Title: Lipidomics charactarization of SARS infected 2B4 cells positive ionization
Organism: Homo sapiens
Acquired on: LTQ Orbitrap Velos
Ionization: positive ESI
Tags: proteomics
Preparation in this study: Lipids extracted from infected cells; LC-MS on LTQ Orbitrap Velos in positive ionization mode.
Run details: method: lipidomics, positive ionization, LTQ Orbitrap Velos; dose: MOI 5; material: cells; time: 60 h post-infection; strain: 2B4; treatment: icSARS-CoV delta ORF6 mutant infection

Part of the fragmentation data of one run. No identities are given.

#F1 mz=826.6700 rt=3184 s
184.025[69]
185.017[10]
627.562[100]
641.545[5]
646.649[11]
685.620[28]
767.640[9]
783.588[29]
784.568[9]
808.700[67]

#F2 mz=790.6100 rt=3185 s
184.037[35]
185.027[9]
605.573[100]
649.570[13]

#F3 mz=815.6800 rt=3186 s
183.986[100]
184.979[20]
185.986[4]
630.573[9]
797.693[18]

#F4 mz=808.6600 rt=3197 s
184.010[6]
447.352[5]
616.631[6]
628.612[100]
629.267[4]
630.627[12]
646.610[38]
667.616[4]
749.531[6]

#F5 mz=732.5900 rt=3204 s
184.057[47]
339.295[15]
340.294[24]
341.290[15]
365.261[4]
392.304[61]
393.295[100]
394.278[64]
591.581[45]
714.617[29]

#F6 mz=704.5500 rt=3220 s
184.020[15]
313.237[20]
364.240[16]
365.241[4]
392.266[100]
686.580[18]

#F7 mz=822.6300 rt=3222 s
184.033[100]
681.611[83]
763.579[36]
764.578[6]

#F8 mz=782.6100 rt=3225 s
184.046[9]
264.262[4]
361.296[4]
362.294[7]
390.320[11]
393.353[7]
420.372[20]
421.355[31]
422.336[17]
446.374[7]
590.654[6]
599.564[4]
602.626[100]
603.243[5]
604.652[11]
620.670[45]
641.638[20]
723.536[24]
764.659[12]

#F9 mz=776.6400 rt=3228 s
184.030[100]
185.029[27]
186.036[10]
385.254[10]
390.276[5]
392.299[30]
652.628[22]
758.568[6]

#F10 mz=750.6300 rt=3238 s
184.034[100]
185.020[30]
186.031[11]
359.289[4]
361.270[8]
364.252[55]
365.274[4]
387.279[22]
390.271[30]
392.292[19]
609.558[8]
732.567[15]

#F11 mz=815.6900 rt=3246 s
184.027[100]
185.006[23]
185.965[6]
630.648[7]
797.755[21]

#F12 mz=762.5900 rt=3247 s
184.020[100]
185.010[21]
186.028[7]
577.578[12]

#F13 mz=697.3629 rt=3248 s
305.325[19]
323.329[100]
340.034[26]
641.569[9]
678.816[4]
680.264[83]

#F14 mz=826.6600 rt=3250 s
184.014[100]
184.964[11]
627.551[54]
685.637[9]

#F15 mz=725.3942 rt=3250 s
333.313[24]
339.960[21]
351.316[100]
361.247[12]
362.239[14]
364.229[44]
365.240[36]
666.503[13]
681.614[5]
682.541[5]
707.738[28]
708.394[45]

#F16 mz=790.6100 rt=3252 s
184.038[31]
185.017[8]
605.590[100]
649.563[12]

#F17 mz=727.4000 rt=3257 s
333.306[26]
334.401[12]
339.983[14]
341.011[7]
342.021[16]
351.315[100]
352.349[42]
353.346[65]
364.329[21]
365.235[12]
586.492[5]
668.536[15]
684.595[4]
709.651[31]
710.370[99]

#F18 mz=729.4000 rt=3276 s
333.371[8]
334.326[12]
335.328[24]
337.322[10]
339.318[10]
340.239[13]
341.999[19]
342.982[9]
351.330[33]
352.347[59]
353.346[96]
354.334[15]
355.341[11]
390.274[54]
391.278[43]
392.284[37]
393.284[27]
669.512[24]
670.498[14]
710.640[12]
711.741[53]
712.420[100]

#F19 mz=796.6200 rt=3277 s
183.992[100]
613.549[4]
655.551[81]
736.534[9]
737.535[91]
753.532[12]

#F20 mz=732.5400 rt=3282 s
184.064[100]
340.295[4]
392.284[12]
393.298[19]
394.297[11]
591.577[49]
714.589[7]

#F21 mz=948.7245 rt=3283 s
606.740[6]
624.668[100]
786.669[11]
817.767[19]

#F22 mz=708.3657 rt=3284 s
184.037[100]
185.013[34]
186.095[16]
351.276[4]
397.285[7]
398.277[8]
562.480[6]
566.586[5]
567.561[47]
584.620[7]
690.651[15]
691.465[7]

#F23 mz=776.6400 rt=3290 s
184.008[100]
185.001[26]
185.995[9]
385.249[31]
387.324[6]
390.252[14]
392.271[91]
591.560[14]
633.591[6]
634.597[10]
635.592[74]
652.610[13]
733.555[6]
758.561[16]

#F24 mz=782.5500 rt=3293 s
184.019[28]
363.259[7]
390.265[6]
391.305[23]
392.270[60]
393.269[7]
420.304[28]
421.317[9]
422.314[5]
599.519[18]
602.591[19]
620.618[9]
641.592[59]
723.502[100]
764.612[16]

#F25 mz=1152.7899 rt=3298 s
648.634[31]
972.847[15]
1134.799[100]

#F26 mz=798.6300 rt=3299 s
184.040[100]
184.926[7]
459.286[6]
460.301[5]
613.618[6]
657.639[46]
738.668[48]
739.632[76]
740.599[7]
755.574[14]
763.556[4]

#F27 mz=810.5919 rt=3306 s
184.012[45]
392.277[4]
393.250[7]
625.526[11]
627.559[12]
629.622[8]
630.627[11]
648.641[7]
669.618[14]
750.602[38]
751.552[100]
752.559[4]
792.672[16]

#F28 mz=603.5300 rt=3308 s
135.107[7]
149.121[5]
163.189[6]
245.203[7]
247.215[17]
262.225[27]
263.203[30]
264.232[15]
265.218[100]
266.194[9]
267.244[7]
313.239[8]
319.222[17]
321.256[24]
339.240[11]
341.290[46]
529.517[22]
547.584[7]
573.631[10]
584.742[7]
585.606[75]
586.536[13]

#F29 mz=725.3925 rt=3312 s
333.351[24]
340.010[20]
351.340[100]
708.339[54]

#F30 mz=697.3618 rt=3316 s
305.260[17]
323.295[100]
339.961[22]
641.493[8]
679.615[21]
680.350[70]

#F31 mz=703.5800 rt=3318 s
184.003[100]
339.282[10]
340.285[13]
364.255[47]
365.263[44]
685.593[29]

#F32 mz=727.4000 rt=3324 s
333.313[23]
334.293[12]
335.302[13]
339.960[11]
341.004[7]
341.980[18]
351.322[87]
352.344[43]
353.332[58]
363.273[4]
364.207[17]
365.221[12]
586.630[6]
667.515[8]
668.521[22]
708.997[7]
709.764[23]
710.374[100]

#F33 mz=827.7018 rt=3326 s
184.006[100]
184.971[5]
628.551[14]
685.680[6]
686.637[44]
809.714[20]

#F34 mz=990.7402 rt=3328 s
309.348[12]
350.356[13]
441.459[16]
459.120[12]
580.409[12]
605.689[23]
633.568[12]
648.781[46]
661.281[29]
665.837[14]
666.644[27]
681.551[16]
691.776[30]
768.728[23]
808.621[11]
828.884[31]
896.153[14]
930.784[26]
970.186[16]
972.857[100]
973.857[57]
980.712[36]

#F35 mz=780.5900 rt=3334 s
183.983[8]
361.222[21]
389.272[36]
392.275[88]
393.264[10]
394.256[5]
420.295[100]
639.560[34]
655.628[6]
656.624[6]
721.504[13]
762.586[28]

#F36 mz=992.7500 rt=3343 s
325.923[16]
405.166[15]
585.683[13]
607.650[16]
627.615[15]
632.495[33]
636.793[36]
649.466[27]
663.701[21]
668.806[27]
733.572[31]
752.547[23]
792.677[20]
819.128[25]
830.836[20]
856.552[86]
905.555[19]
910.600[17]
930.726[13]
957.863[34]
974.901[100]
975.792[100]

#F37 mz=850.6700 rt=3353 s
184.073[100]
850.671[22]

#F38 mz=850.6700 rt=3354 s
184.022[38]
577.551[5]
651.569[8]
709.644[100]
790.665[14]
791.661[11]

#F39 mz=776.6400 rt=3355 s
184.016[70]
185.000[20]
186.030[6]
385.250[36]
387.272[8]
390.263[18]
392.282[100]
577.618[7]
591.553[23]
635.615[31]
652.652[7]
733.590[5]
758.577[17]

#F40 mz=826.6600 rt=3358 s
184.012[100]
184.912[4]
627.553[56]
684.655[6]
685.625[76]
767.529[5]

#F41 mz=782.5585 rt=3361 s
184.017[24]
363.272[7]
391.322[10]
392.294[28]
393.288[4]
420.331[29]
599.524[17]
602.624[10]
620.635[4]
641.634[21]
723.503[100]
764.644[9]

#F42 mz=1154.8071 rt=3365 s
650.697[21]
668.671[100]
830.686[16]
992.801[22]

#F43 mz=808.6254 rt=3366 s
184.046[10]
389.333[32]
392.322[12]
417.364[6]
420.360[100]
628.663[9]
667.630[11]
749.576[15]
790.669[14]

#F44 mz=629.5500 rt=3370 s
264.248[58]
265.250[19]
267.239[5]
271.218[9]
289.242[7]
341.289[100]
342.302[41]
343.292[22]
345.263[24]
555.570[4]
611.621[12]
612.615[13]

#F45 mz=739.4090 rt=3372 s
339.959[21]
347.347[28]
365.340[100]
721.740[8]
722.410[45]

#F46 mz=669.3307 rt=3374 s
253.982[4]
277.332[5]
295.293[27]
339.976[7]
613.499[32]
650.687[100]
651.705[82]
652.341[31]

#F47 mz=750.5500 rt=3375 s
184.010[50]
185.015[15]
186.008[6]
359.251[9]
361.255[14]
364.254[100]
365.239[6]
387.257[45]
390.266[60]
392.262[29]
609.543[17]
626.669[8]
707.517[6]
732.531[30]

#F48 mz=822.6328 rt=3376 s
184.016[100]
184.962[5]
460.398[10]
523.465[4]
549.519[8]
551.500[10]
637.620[7]
639.526[4]
642.663[19]
660.682[9]
681.595[72]
763.596[72]
764.612[36]
779.592[12]
804.567[9]

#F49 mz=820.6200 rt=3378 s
184.017[100]
185.018[4]
434.339[9]
460.351[10]
549.512[12]
635.613[9]
679.581[19]
761.560[15]
802.613[11]

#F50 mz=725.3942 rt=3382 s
333.313[24]
339.974[21]
351.325[100]
361.314[5]
362.236[7]
364.247[23]
365.234[20]
666.533[12]
669.604[4]
707.723[15]
708.376[52]

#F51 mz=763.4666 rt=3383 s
184.001[55]
184.998[12]
186.016[4]
321.961[23]
389.379[41]
407.384[100]
578.560[8]
746.319[33]

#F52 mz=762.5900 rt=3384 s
184.010[100]
185.007[18]
185.986[7]
577.507[18]

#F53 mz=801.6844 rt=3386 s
184.062[100]
185.042[13]
640.759[5]
661.700[5]
784.731[16]

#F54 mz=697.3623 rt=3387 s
305.288[16]
323.300[100]
339.994[23]
573.532[4]
641.495[8]
678.898[13]
680.271[94]

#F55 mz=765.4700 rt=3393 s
184.050[18]
185.024[7]
185.989[4]
321.967[22]
322.988[9]
323.978[18]
378.309[6]
389.393[43]
390.384[18]
391.392[36]
407.399[100]
408.401[51]
409.399[89]
619.630[8]
624.500[28]
640.622[42]
641.680[39]
705.586[13]
746.815[6]
748.330[80]

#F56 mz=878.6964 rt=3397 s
184.006[100]
592.489[4]
737.674[7]
878.703[43]

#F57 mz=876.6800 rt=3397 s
183.997[100]
577.511[11]
603.602[5]
691.695[5]
735.703[13]
817.637[6]

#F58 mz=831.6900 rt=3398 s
183.997[100]
184.953[6]
668.688[8]
669.661[46]
813.693[32]

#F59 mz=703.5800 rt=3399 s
184.022[100]
339.264[7]
340.295[8]
364.249[29]
365.251[26]
685.596[23]

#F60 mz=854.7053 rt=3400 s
183.985[50]
184.948[9]
186.051[4]
655.571[23]
674.685[21]
692.685[6]
713.671[12]
794.612[25]
795.599[59]
796.625[15]
811.599[16]
812.576[6]
836.694[100]
837.598[7]
854.696[42]

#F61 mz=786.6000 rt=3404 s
184.008[100]
624.640[20]
645.622[16]

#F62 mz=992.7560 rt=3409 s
650.786[5]
668.691[100]
830.714[34]
974.902[10]
975.837[11]

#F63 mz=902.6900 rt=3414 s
184.001[100]
592.539[9]
603.587[8]
719.731[5]
761.677[11]
842.836[10]
843.644[58]
885.720[5]
